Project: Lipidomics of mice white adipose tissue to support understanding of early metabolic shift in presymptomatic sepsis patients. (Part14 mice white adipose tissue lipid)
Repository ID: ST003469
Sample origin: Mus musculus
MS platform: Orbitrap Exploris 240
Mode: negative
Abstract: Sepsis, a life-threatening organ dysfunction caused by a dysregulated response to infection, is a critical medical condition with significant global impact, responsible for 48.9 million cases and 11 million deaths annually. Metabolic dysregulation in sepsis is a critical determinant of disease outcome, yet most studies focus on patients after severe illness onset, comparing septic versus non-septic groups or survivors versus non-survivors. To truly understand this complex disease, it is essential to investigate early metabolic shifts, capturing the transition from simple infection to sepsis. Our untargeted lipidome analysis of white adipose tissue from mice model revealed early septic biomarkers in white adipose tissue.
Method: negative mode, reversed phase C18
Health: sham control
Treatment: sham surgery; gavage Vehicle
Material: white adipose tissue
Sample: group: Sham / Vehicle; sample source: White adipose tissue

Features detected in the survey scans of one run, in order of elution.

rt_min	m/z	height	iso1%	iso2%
14.49	1343.262	4.3e5	54	-
14.49	1266.139	3.6e5	88	-
14.49	576.863	2.7e5	-	-
14.49	1055.042	2.5e5	-	-
14.49	1194.100	2.4e5	-	-
14.50	1495.269	4.4e5	84	53
14.50	1489.245	3.5e5	-	-
14.50	1405.229	2.7e5	-	-
14.50	1012.126	2.5e5	-	-
14.51	1478.206	1.1e6	74	-
14.51	1427.340	4.5e5	-	-
14.51	693.623	3.2e5	-	-
14.51	682.590	2.4e5	-	-
14.52	1486.231	1.2e6	-	-
14.53	1343.162	2.7e5	-	-
14.53	1348.159	2.4e5	43	-
14.56	1285.194	1.5e6	75	66
14.56	1361.207	1.0e6	115	-
14.56	1283.194	1.0e6	105	-
14.56	1382.110	4.1e5	76	108
14.56	1374.080	2.8e5	83	66
14.57	1374.252	2.5e5	125	-
14.58	1313.200	7.7e5	61	49
14.58	1377.242	2.6e5	65	-
14.59	1164.163	3.6e5	35	-
14.61	1115.211	7.1e5	-	-
14.61	1331.305	6.5e5	109	-
14.61	1360.265	4.2e5	-	-
14.61	1259.343	3.6e5	104	78
14.61	1454.262	2.4e5	62	-
14.61	1316.206	2.4e5	122	72
14.61	1205.173	2.3e5	68	64
14.62	1027.161	1.2e6	57	39
14.62	1026.162	1.1e6	-	-
14.62	1352.230	8.4e5	-	-
14.62	1332.171	6.2e5	95	95
14.62	1350.233	5.4e5	113	-
14.62	1118.210	5.4e5	59	-
14.62	1425.339	4.4e5	135	-
14.62	1330.173	3.9e5	100	-
14.62	1488.297	2.5e5	108	87
14.63	1097.201	2.3e6	102	107
14.63	1342.192	9.6e5	99	88
14.63	1381.306	7.9e5	126	-
14.63	1223.228	5.3e5	102	-
14.63	1341.191	4.7e5	-	-
14.64	1225.226	8.2e5	81	53
14.64	1302.245	7.4e5	90	72
14.64	1301.243	5.5e5	-	-
14.67	1383.203	2.4e5	-	-
14.68	1300.220	2.8e5	-	-
14.68	996.079	2.7e5	-	-
14.69	1486.353	2.6e6	117	-
14.69	241.056	2.2e6	-	-
14.69	387.097	1.5e6	29	14
14.69	203.087	9.7e5	-	-
14.69	1471.121	8.3e5	110	-
14.69	951.233	8.1e5	84	75
14.69	877.214	8.0e5	87	84
14.69	1247.307	7.4e5	104	99
14.69	1099.273	7.2e5	82	96
14.69	299.043	6.9e5	-	-
14.69	1469.611	5.9e5	125	-
14.69	680.620	5.8e5	50	-
14.69	1484.344	4.4e5	68	-
14.69	1224.131	4.1e5	-	-
14.69	1025.252	3.6e5	-	-
14.69	1495.360	3.2e5	119	-
14.69	206.997	2.9e5	-	-
14.69	367.848	2.8e5	-	-
14.69	227.022	2.6e5	-	-
14.69	1482.343	2.4e5	122	-
14.69	895.155	2.4e5	-	-
14.70	1173.289	2.1e6	110	-
14.70	298.047	1.1e6	-	-
14.70	1026.254	3.9e5	71	64
14.70	203.074	3.4e5	-	-
14.70	1264.141	2.5e5	-	-
14.71	1313.183	5.8e5	50	-
14.71	1380.226	4.1e5	-	-
14.71	789.145	3.1e5	-	-
14.71	790.145	2.9e5	-	-
14.71	1323.231	2.7e5	58	-
14.76	1375.245	4.7e5	88	57
14.76	1452.262	4.0e5	105	96
14.77	1499.159	4.8e5	-	-
14.77	1313.207	4.3e5	-	-
14.77	1298.169	2.7e5	93	71
14.78	1434.212	3.7e5	133	-
14.79	1433.211	2.5e5	-	-
14.82	1173.289	9.4e5	113	-
14.82	1301.246	6.7e5	120	-
14.82	567.088	3.2e5	47	36
14.83	1225.226	7.6e5	87	63
14.83	1223.228	5.7e5	107	-
14.83	1278.300	3.4e5	116	76
14.83	1277.299	2.5e5	-	-
14.84	875.145	8.3e5	-	-
14.84	1426.248	6.8e5	75	60
14.84	804.106	5.5e5	77	44
